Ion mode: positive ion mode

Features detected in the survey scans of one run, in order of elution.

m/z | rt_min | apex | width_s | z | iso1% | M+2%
316.247 | 4.61 | 9.6e3 | 3 | 1 | 22 | -
367.136 | 4.62 | 5.3e3 | 3 | - | - | -
250.177 | 4.64 | 1.7e4 | 7 | - | - | -
301.074 | 4.67 | 4.2e3 | 44 | - | - | -
236.999 | 4.67 | 4.5e3 | 10 | - | - | -
448.304 | 4.68 | 5.5e3 | 2 | - | - | -
271.188 | 4.69 | 9.9e3 | 3 | - | - | -
126.990 | 4.71 | 4.8e3 | 9 | - | - | -
247.176 | 4.71 | 4.5e3 | 2 | - | - | -
177.955 | 4.72 | 4.4e3 | 3 | - | - | -
732.008 | 4.73 | 5.8e3 | 2 | 3 | 121 | -
292.150 | 4.73 | 1.8e4 | 3 | 1 | 15 | -
282.903 | 4.76 | 4.3e3 | 34 | - | - | -
156.041 | 4.77 | 8.5e3 | 129 | - | - | -
272.936 | 4.77 | 7.7e3 | 5 | - | - | -
236.999 | 4.77 | 5.6e3 | 15 | - | - | -
218.151 | 4.77 | 5.0e3 | 10 | - | - | -
359.288 | 4.77 | 4.3e3 | 2 | - | - | -
491.233 | 4.79 | 5.6e3 | 3 | - | - | -
255.945 | 4.80 | 1.1e4 | 8 | - | - | -
353.155 | 4.83 | 1.1e4 | 3 | 1 | 19 | -
343.296 | 4.86 | 4.3e3 | 2 | 1 | 36 | -
365.276 | 4.86 | 8.4e3 | 3 | 1 | 21 | -
240.232 | 4.86 | 4.7e3 | 3 | - | - | -
255.942 | 4.87 | 1.0e4 | 5 | - | - | -
255.157 | 4.87 | 4.6e3 | 2 | - | - | -
432.309 | 4.90 | 2.4e4 | 3 | 1 | 26 | -
299.183 | 4.90 | 2.3e4 | 3 | 1 | 16 | -
244.638 | 4.90 | 2.1e4 | 3 | 2 | 25 | -
253.642 | 4.90 | 9.8e3 | 2 | 2 | 30 | -
414.507 | 4.90 | 9.5e3 | 2 | - | - | -
265.150 | 4.91 | 9.7e3 | 3 | - | - | -
339.268 | 4.91 | 6.5e3 | 3 | 1 | 30 | -
247.141 | 4.91 | 6.0e3 | 3 | - | - | -
245.138 | 4.91 | 5.6e3 | 3 | - | - | -
237.002 | 4.96 | 5.0e3 | 3 | - | - | -
344.216 | 4.96 | 4.6e3 | 3 | 1 | 23 | -
218.148 | 4.96 | 4.3e3 | 6 | - | - | -
272.933 | 4.97 | 7.6e3 | 8 | - | - | -
134.117 | 4.97 | 5.6e3 | 120 | - | - | -
288.287 | 4.97 | 6.0e3 | 7 | - | - | -
385.307 | 4.98 | 5.4e3 | 3 | 1 | 23 | -
245.077 | 4.98 | 5.4e3 | 3 | - | - | -
362.888 | 5.01 | 2.5e4 | 2 | - | - | -
198.940 | 5.01 | 1.6e4 | 2 | - | - | -
188.918 | 5.01 | 1.3e4 | 2 | - | - | -
318.876 | 5.01 | 1.1e4 | 2 | - | - | -
316.933 | 5.01 | 8.0e3 | 1 | - | - | -
280.094 | 5.01 | 6.0e3 | 2 | - | - | -
472.299 | 5.02 | 2.7e4 | 3 | 1 | 24 | -
432.311 | 5.02 | 2.3e4 | 3 | 1 | 24 | -
244.638 | 5.02 | 1.9e4 | 3 | 2 | 28 | -
265.150 | 5.02 | 1.0e4 | 3 | 2 | 31 | -
253.642 | 5.02 | 7.6e3 | 3 | - | - | -
254.246 | 5.02 | 5.0e3 | 3 | - | - | -
485.264 | 5.03 | 5.9e3 | 3 | - | - | -
237.002 | 5.03 | 4.9e3 | 2 | - | - | -
272.936 | 5.04 | 7.7e3 | 3 | - | - | -
218.151 | 5.05 | 5.1e3 | 2 | - | - | -
200.236 | 5.06 | 2.2e4 | 3 | 1 | 14 | -
177.951 | 5.06 | 4.3e3 | 9 | - | - | -
236.999 | 5.07 | 5.0e3 | 10 | - | - | -
82.014 | 5.07 | 6.3e3 | 128 | - | - | -
208.943 | 5.07 | 6.0e3 | 173 | - | - | -
288.291 | 5.08 | 2.6e4 | 3 | 1 | 17 | -
215.158 | 5.11 | 1.9e4 | 3 | - | - | -
491.228 | 5.11 | 1.4e4 | 2 | 1 | 25 | 58
535.203 | 5.11 | 8.8e3 | 2 | 1 | 25 | 95
624.391 | 5.11 | 4.3e3 | 3 | 1 | 40 | -
147.035 | 5.12 | 4.5e3 | 16 | - | - | -
272.933 | 5.13 | 7.6e3 | 4 | - | - | -
254.249 | 5.13 | 1.4e4 | 2 | - | - | -
272.936 | 5.13 | 7.9e3 | 6 | - | - | -
237.002 | 5.14 | 5.1e3 | 4 | - | - | -
214.252 | 5.15 | 1.0e4 | 3 | - | - | -
239.966 | 5.15 | 8.0e3 | 113 | 1 | 17 | -
126.990 | 5.15 | 5.1e3 | 19 | - | - | -
177.955 | 5.16 | 4.4e3 | 3 | - | - | -
348.987 | 5.16 | 6.0e3 | 4 | - | - | -
475.241 | 5.17 | 7.3e3 | 3 | - | - | -
373.274 | 5.18 | 2.1e4 | 3 | 1 | 21 | -
470.256 | 5.18 | 5.4e3 | 3 | 1 | 29 | -
355.262 | 5.18 | 1.6e4 | 3 | 1 | 26 | -
327.179 | 5.18 | 5.8e3 | 3 | - | - | -
244.638 | 5.18 | 4.4e3 | 3 | 2 | 43 | -
235.633 | 5.19 | 1.5e4 | 3 | 2 | 28 | -
256.299 | 5.19 | 7.1e3 | 3 | - | - | -
177.951 | 5.20 | 4.1e3 | 25 | - | - | -
228.267 | 5.21 | 6.3e3 | 3 | - | - | -
344.278 | 5.22 | 9.9e3 | 3 | 1 | 19 | -
272.933 | 5.22 | 7.7e3 | 2 | - | - | -
714.984 | 5.22 | 1.6e4 | 3 | 3 | 107 | -
272.936 | 5.25 | 8.4e3 | 7 | - | - | -
110.008 | 5.27 | 1.6e4 | 121 | - | - | -
462.343 | 5.28 | 1.8e4 | 3 | 1 | 26 | -
484.323 | 5.28 | 6.3e3 | 3 | - | - | -
184.002 | 5.30 | 1.2e4 | 117 | - | - | -
279.092 | 5.31 | 7.6e3 | 4 | - | - | -
280.263 | 5.32 | 1.5e4 | 3 | - | - | -
123.040 | 5.32 | 1.2e4 | 128 | - | - | -
174.127 | 5.32 | 5.6e3 | 2 | - | - | -
158.961 | 5.33 | 1.0e4 | 123 | - | - | -
128.019 | 5.33 | 9.8e3 | 126 | - | - | -
279.096 | 5.33 | 7.8e3 | 5 | - | - | -
236.999 | 5.34 | 4.9e3 | 6 | - | - | -
324.234 | 5.34 | 4.3e3 | 2 | 1 | 26 | -
218.151 | 5.35 | 5.3e3 | 14 | - | - | -
168.025 | 5.35 | 4.6e3 | 67 | - | - | -
126.990 | 5.39 | 5.1e3 | 14 | - | - | -
464.360 | 5.40 | 4.6e3 | 3 | - | - | -
605.545 | 5.41 | 5.3e3 | 6 | - | - | -
437.193 | 5.41 | 2.2e4 | 3 | 1 | 22 | 4
415.209 | 5.41 | 6.6e3 | 3 | 1 | 29 | -
453.167 | 5.42 | 6.2e3 | 4 | 1 | 30 | -
429.370 | 5.43 | 2.1e4 | 3 | 1 | 28 | -
346.199 | 5.44 | 1.6e4 | 3 | 1 | 22 | -
238.112 | 5.45 | 2.3e4 | 3 | 2 | 22 | -
459.465 | 5.45 | 2.2e4 | 2 | - | - | -
159.076 | 5.45 | 6.7e3 | 3 | - | - | -
325.138 | 5.45 | 5.7e3 | 3 | - | - | -
482.324 | 5.45 | 4.7e3 | 3 | - | - | -
126.996 | 5.45 | 4.5e3 | 3 | - | - | -
307.127 | 5.45 | 5.3e3 | 3 | 1 | 22 | -
370.295 | 5.47 | 5.1e3 | 3 | - | - | -
337.234 | 5.48 | 4.8e3 | 5 | 1 | 25 | -
293.208 | 5.49 | 6.2e3 | 6 | 1 | 17 | -
144.982 | 5.49 | 5.3e3 | 64 | - | - | -
279.092 | 5.50 | 9.9e3 | 12 | - | - | -
468.304 | 5.50 | 4.3e3 | 3 | - | - | -
457.229 | 5.51 | 1.0e4 | 3 | 1 | 27 | -
88.952 | 5.51 | 2.0e4 | 1 | - | - | -
241.978 | 5.51 | 1.7e4 | 2 | - | - | -
188.920 | 5.51 | 1.5e4 | 1 | - | - | -
318.877 | 5.51 | 1.2e4 | 2 | - | - | -
77.038 | 5.51 | 5.4e3 | 1 | - | - | -
273.955 | 5.51 | 5.1e3 | 6 | - | - | -
212.071 | 5.51 | 5.0e3 | 2 | - | - | -
192.939 | 5.51 | 4.6e3 | 2 | - | - | -
167.013 | 5.52 | 1.4e4 | 108 | - | - | -
255.945 | 5.52 | 1.2e4 | 38 | - | - | -
539.208 | 5.52 | 1.0e4 | 4 | 1 | 26 | -
151.034 | 5.52 | 5.2e3 | 70 | - | - | -
391.242 | 5.52 | 4.7e3 | 4 | - | - | -
318.301 | 5.53 | 1.7e4 | 3 | 1 | 19 | -
627.533 | 5.53 | 5.0e3 | 69 | - | - | -
459.378 | 5.54 | 7.2e3 | 3 | 1 | 30 | -
272.200 | 5.54 | 4.3e3 | 3 | - | - | -
147.035 | 5.56 | 4.5e3 | 28 | - | - | -
236.999 | 5.58 | 4.5e3 | 3 | - | - | -
218.148 | 5.58 | 4.4e3 | 5 | - | - | -
282.903 | 5.58 | 4.1e3 | 11 | - | - | -
255.945 | 5.58 | 1.1e4 | 42 | - | - | -
455.381 | 5.58 | 8.5e3 | 3 | 1 | 29 | -
185.114 | 5.59 | 6.8e3 | 114 | - | - | -
346.308 | 5.59 | 4.6e3 | 3 | - | - | -
237.002 | 5.61 | 5.0e3 | 2 | - | - | -
382.316 | 5.61 | 1.4e4 | 3 | - | - | -
175.133 | 5.61 | 7.0e3 | 3 | - | - | -
399.074 | 5.61 | 4.7e3 | 3 | - | - | -
149.060 | 5.62 | 1.9e4 | 3 | 1 | 10 | -
321.130 | 5.62 | 1.5e4 | 3 | 1 | 18 | -
253.633 | 5.62 | 1.0e4 | 2 | - | - | -
353.078 | 5.62 | 9.4e3 | 3 | 1 | 19 | 10
337.435 | 5.62 | 5.1e3 | 2 | - | - | -
104.107 | 5.62 | 1.2e4 | 3 | - | - | -
279.092 | 5.63 | 8.1e3 | 7 | - | - | -
490.289 | 5.63 | 4.5e3 | 3 | - | - | -
231.907 | 5.63 | 6.6e3 | 16 | - | - | -
263.201 | 5.64 | 1.5e4 | 3 | 1 | 19 | -
237.002 | 5.64 | 4.7e3 | 1 | - | - | -
350.256 | 5.65 | 4.9e3 | 6 | 1 | 24 | -
518.323 | 5.67 | 8.1e3 | 3 | 1 | 29 | -
228.270 | 5.68 | 1.6e4 | 3 | - | - | -
325.198 | 5.68 | 5.0e3 | 4 | 1 | 22 | -
284.292 | 5.71 | 6.0e3 | 3 | - | - | -
300.290 | 5.71 | 1.6e4 | 3 | 1 | 19 | 4
322.270 | 5.71 | 8.8e3 | 3 | 1 | 17 | -
218.154 | 5.71 | 4.4e3 | 1 | - | - | -
232.930 | 5.72 | 6.4e3 | 3 | - | - | -
149.061 | 5.74 | 7.2e3 | 3 | - | - | -
272.933 | 5.74 | 7.5e3 | 3 | - | - | -
445.337 | 5.74 | 4.7e3 | 4 | 1 | 34 | -
627.532 | 5.75 | 5.0e3 | 22 | - | - | -
416.342 | 5.75 | 4.4e3 | 3 | 1 | 25 | -
242.285 | 5.77 | 6.1e3 | 2 | 1 | 22 | -
452.278 | 5.77 | 2.1e4 | 3 | 1 | 21 | -
279.092 | 5.77 | 7.9e3 | 3 | - | - | -
410.263 | 5.77 | 4.3e3 | 3 | - | - | -
272.933 | 5.78 | 7.4e3 | 3 | - | - | -
516.305 | 5.80 | 9.5e3 | 4 | 1 | 27 | -
215.093 | 5.80 | 5.1e3 | 206 | - | - | -
578.273 | 5.80 | 6.0e3 | 2 | 1 | 32 | -
258.278 | 5.81 | 1.4e4 | 3 | - | - | -
282.907 | 5.81 | 4.1e3 | 3 | - | - | -
304.300 | 5.81 | 1.8e4 | 3 | 1 | 22 | -
578.279 | 5.81 | 5.7e3 | 3 | 1 | 33 | -
255.193 | 5.82 | 2.5e4 | 3 | - | - | -
126.991 | 5.82 | 5.0e3 | 31 | - | - | -
482.323 | 5.82 | 4.5e3 | 4 | 1 | 28 | -
236.999 | 5.83 | 4.6e3 | 3 | - | - | -
